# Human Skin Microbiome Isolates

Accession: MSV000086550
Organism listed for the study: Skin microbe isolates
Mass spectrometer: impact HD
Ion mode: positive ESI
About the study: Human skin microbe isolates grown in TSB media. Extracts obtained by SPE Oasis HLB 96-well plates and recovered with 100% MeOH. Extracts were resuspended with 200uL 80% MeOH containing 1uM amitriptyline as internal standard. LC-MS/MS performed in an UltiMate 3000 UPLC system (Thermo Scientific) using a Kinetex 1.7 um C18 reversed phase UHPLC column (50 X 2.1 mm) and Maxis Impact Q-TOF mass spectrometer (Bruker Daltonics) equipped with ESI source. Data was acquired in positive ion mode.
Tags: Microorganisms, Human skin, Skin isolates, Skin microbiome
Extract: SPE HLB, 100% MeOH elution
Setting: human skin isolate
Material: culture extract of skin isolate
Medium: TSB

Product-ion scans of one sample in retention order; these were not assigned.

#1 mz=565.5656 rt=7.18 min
281.2831,15
282.2679,100
283.2703,28
284.2779,5
299.2935,17
300.3009,5
309.3186,9
310.3010,91
311.3039,17
312.3141,4
327.3296,12
328.3296,5
565.5625,5

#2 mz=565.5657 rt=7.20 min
281.2828,13
282.2674,96
283.2705,22
284.2750,4
299.2946,19
300.2988,5
309.3181,18
310.3000,100
311.3038,24
312.3096,6
327.3258,14
328.3344,6
563.3337,3
563.3849,4
565.5629,5

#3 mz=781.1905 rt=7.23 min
90.9497,4
116.1191,7
167.0365,3
216.9101,2
223.0472,3
285.1312,3
299.0501,3
355.0578,8
356.0589,5
357.0587,5
359.0203,4
362.0180,3
372.0941,3
587.5495,3
607.3854,2
778.5753,3
779.5186,2
781.1899,100

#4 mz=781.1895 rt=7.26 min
73.0183,2
91.0280,2
116.1191,6
117.1210,2
118.0988,2
158.9424,2
167.0349,2
184.8726,2
226.9338,4
285.0006,3
299.0543,3
301.0503,2
355.0638,4
356.0599,4
357.0591,5
359.0199,2
371.0981,2
373.0975,2
431.0750,2
777.5806,2
779.4933,2
781.1915,100

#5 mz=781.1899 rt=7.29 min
64.9464,5
116.1205,18
184.8684,11
226.9343,7
355.0610,8
356.0622,7
358.0630,6
777.5766,9
778.5673,7
779.5122,6
781.1904,100

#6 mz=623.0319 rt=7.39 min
125.9709,4
274.9207,5
287.9381,5
289.9318,6
290.9138,4
291.9265,4
331.9435,12
333.9425,6
349.9561,4
351.9500,10
373.9586,5
393.9628,20
395.9591,6
413.9725,15
415.9672,11
416.9531,4
455.9821,22
457.9775,5
475.9896,18
477.9857,38
540.0031,100
541.0081,11
558.0147,28
623.0319,90

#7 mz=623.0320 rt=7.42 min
125.9690,4
204.9586,4
269.9251,6
287.9384,4
289.9322,5
290.9144,6
291.9258,5
309.9426,3
311.9366,4
329.9528,4
331.9437,12
333.9406,4
351.9532,7
353.9488,6
373.9540,3
393.9631,24
395.9625,5
413.9728,11
415.9687,14
455.9826,18
457.9789,4
475.9898,20
477.9859,37
478.9891,4
540.0032,100
541.0078,7
558.0149,32
623.0333,73

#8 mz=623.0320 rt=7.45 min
125.9681,4
269.9229,6
274.9205,4
287.9362,6
289.9299,10
289.9952,4
291.9281,5
292.9093,5
329.9492,6
331.9450,17
333.9417,6
351.9509,10
353.9460,5
373.9536,5
393.9636,25
395.9608,6
413.9714,15
415.9664,13
416.9576,4
455.9827,21
457.9789,6
475.9891,22
477.9867,40
478.9806,6
540.0043,100
541.0049,10
558.0132,27
623.0311,87

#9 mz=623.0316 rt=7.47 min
125.9694,6
245.9244,4
269.9240,5
287.9363,6
288.9201,4
289.9336,7
290.9187,4
291.9295,4
331.9451,16
333.9383,5
349.9533,4
351.9518,10
352.9371,4
353.9462,8
373.9584,5
393.9636,23
395.9590,5
413.9704,17
415.9660,20
455.9822,23
457.9838,5
475.9901,28
477.9849,43
478.9871,5
540.0043,100
541.0093,10
558.0141,36
623.0322,83

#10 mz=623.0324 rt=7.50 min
204.9593,4
245.9207,5
269.9218,4
287.9362,7
289.9324,6
290.9143,6
291.9275,5
311.9379,4
329.9480,7
331.9434,16
332.9325,4
333.9387,5
351.9493,10
353.9483,5
373.9555,5
393.9644,19
395.9633,8
413.9708,21
415.9672,21
455.9809,25
457.9803,6
475.9872,24
477.9853,43
478.9845,4
540.0043,100
541.0024,11
558.0156,27
623.0318,99

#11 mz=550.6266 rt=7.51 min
90.9489,4
123.0169,2
181.0669,1
184.8706,2
193.0626,2
265.0927,2
293.1651,2
298.3368,5
313.1593,2
351.1381,2
391.1815,1
548.4349,2
550.6272,100

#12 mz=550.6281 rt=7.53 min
90.9506,3
132.9638,3
158.9409,3
172.9619,3
184.8711,2
209.0603,2
216.9050,2
223.0822,2
263.1119,2
267.1121,2
298.3365,5
299.3438,2
393.2164,2
547.4025,2
548.4017,3
550.6269,100

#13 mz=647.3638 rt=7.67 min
104.9661,2
115.0629,4
123.0207,2
158.9436,3
172.9604,3
216.9087,2
226.9348,4
463.3667,3
644.5305,5
644.6067,2
645.3388,3
645.4811,4
645.5427,4
647.3644,100

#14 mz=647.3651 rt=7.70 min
115.0635,2
123.0180,2
147.0963,2
158.9442,4
172.9607,2
226.9360,2
230.9246,2
293.1230,2
347.1748,2
585.5248,2
644.5339,4
645.3429,2
645.4020,2
645.5004,3
645.5482,2
647.3637,100

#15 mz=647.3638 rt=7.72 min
132.9634,2
158.9441,1
163.0552,1
184.8735,1
193.0989,1
200.9351,2
214.9490,1
226.9365,4
237.0927,1
255.1059,1
519.2645,2
644.5255,2
645.3592,2
645.4138,1
645.4963,2
647.3640,100

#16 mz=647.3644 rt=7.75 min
90.9504,1
123.0185,2
184.8691,1
226.9369,2
240.9504,1
585.5209,1
644.6046,1
645.4843,1
645.5434,2
647.3640,100

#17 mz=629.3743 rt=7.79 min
132.9654,4
137.0346,6
158.9438,9
172.9613,8
179.0507,4
193.0626,6
196.9779,5
207.9410,4
252.8630,4
351.2160,4
474.3064,9
626.4050,5
627.3373,5
627.5438,10
629.3743,100

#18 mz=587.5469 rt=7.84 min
90.9497,3
158.9452,7
175.0166,3
200.9385,2
216.9081,2
267.1100,3
498.2697,3
519.2587,38
520.2601,15
521.2629,4
585.4641,4
585.5225,5
587.5487,100

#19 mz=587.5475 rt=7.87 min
90.9487,4
132.9637,3
158.9437,4
181.0656,3
207.0851,3
217.0271,4
226.9396,3
244.9899,3
253.0936,3
362.1804,2
474.3077,7
475.3149,4
519.2588,50
520.2605,21
585.2988,3
585.4604,5
585.5190,6
587.5493,100

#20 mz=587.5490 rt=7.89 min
104.9669,2
158.9438,3
176.9899,2
315.1813,2
349.1512,2
418.2505,3
474.3084,6
497.2740,3
498.2784,2
519.2585,41
520.2611,14
521.2646,4
585.3354,2
585.3821,2
585.4507,7
585.5281,5
585.8250,2
587.5479,100

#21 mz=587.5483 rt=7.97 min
64.9488,3
80.9193,3
123.0190,3
158.9449,3
162.9798,4
177.0322,3
218.9077,3
325.1142,3
497.2773,4
519.2593,50
520.2652,14
521.2626,3
584.4752,3
585.2988,3
585.3895,4
585.4482,15
585.5193,4
587.5469,100

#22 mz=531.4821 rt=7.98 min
90.9501,13
123.0177,4
156.9747,3
158.9450,14
172.9604,6
175.0161,4
181.0600,4
184.8719,3
200.9326,3
205.0634,3
226.9386,6
461.2089,3
485.3369,3
529.2762,7
529.4293,6
529.4580,7
531.4836,100

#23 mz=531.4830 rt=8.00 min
90.9499,3
123.0195,3
158.9434,5
172.9611,4
176.9914,3
184.8716,5
226.9364,7
261.1012,3
529.4140,7
529.4589,3
531.4822,100

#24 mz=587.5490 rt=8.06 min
90.9502,5
158.9427,8
172.9612,4
195.0830,3
315.1829,3
389.2206,3
437.1880,3
441.2118,3
497.2758,5
519.2587,53
520.2596,26
521.2681,4
529.3876,3
585.3127,4
585.4522,23
585.5212,10
587.5457,100

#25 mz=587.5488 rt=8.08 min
90.9494,5
146.9807,3
158.9432,7
176.9938,5
184.8708,3
216.9054,4
325.1554,3
447.2682,3
497.2813,3
519.2602,44
520.2618,14
521.2733,3
584.5928,3
585.2875,3
585.4459,24
585.5087,8
587.5467,100

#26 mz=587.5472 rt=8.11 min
90.9508,6
132.9659,6
158.9462,6
172.9649,4
179.0484,3
315.1765,3
437.1884,3
497.2744,5
519.2549,52
520.2591,17
521.2571,3
584.3456,3
585.2650,3
585.4456,36
587.5478,100

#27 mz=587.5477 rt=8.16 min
90.9489,4
104.9673,6
107.9441,4
132.9653,3
158.9431,5
181.0659,4
189.0317,3
200.9352,3
240.9508,3
519.2577,54
520.2595,26
521.2620,6
529.3773,5
530.3989,3
585.4483,73
585.5168,6
587.5481,100

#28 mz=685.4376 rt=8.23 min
683.4235,1
685.4376,100

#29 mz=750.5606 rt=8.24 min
88.0852,100
89.0899,4
90.9494,4
104.9686,3
158.9441,10
200.9350,6
216.9009,3
226.9385,13
240.9500,5
685.4348,69
686.4385,17
687.4441,8
709.3798,5
710.3840,3

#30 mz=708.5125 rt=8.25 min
158.9446,6
216.9069,5
226.9364,8
240.9517,5
439.2000,14
440.2039,6
495.2639,100
496.2636,33
551.3261,99
552.3313,37
553.3350,8
607.3895,78
608.3961,40
609.3994,8
663.4540,66
664.4598,33
665.4621,7
705.3861,7
706.3891,3
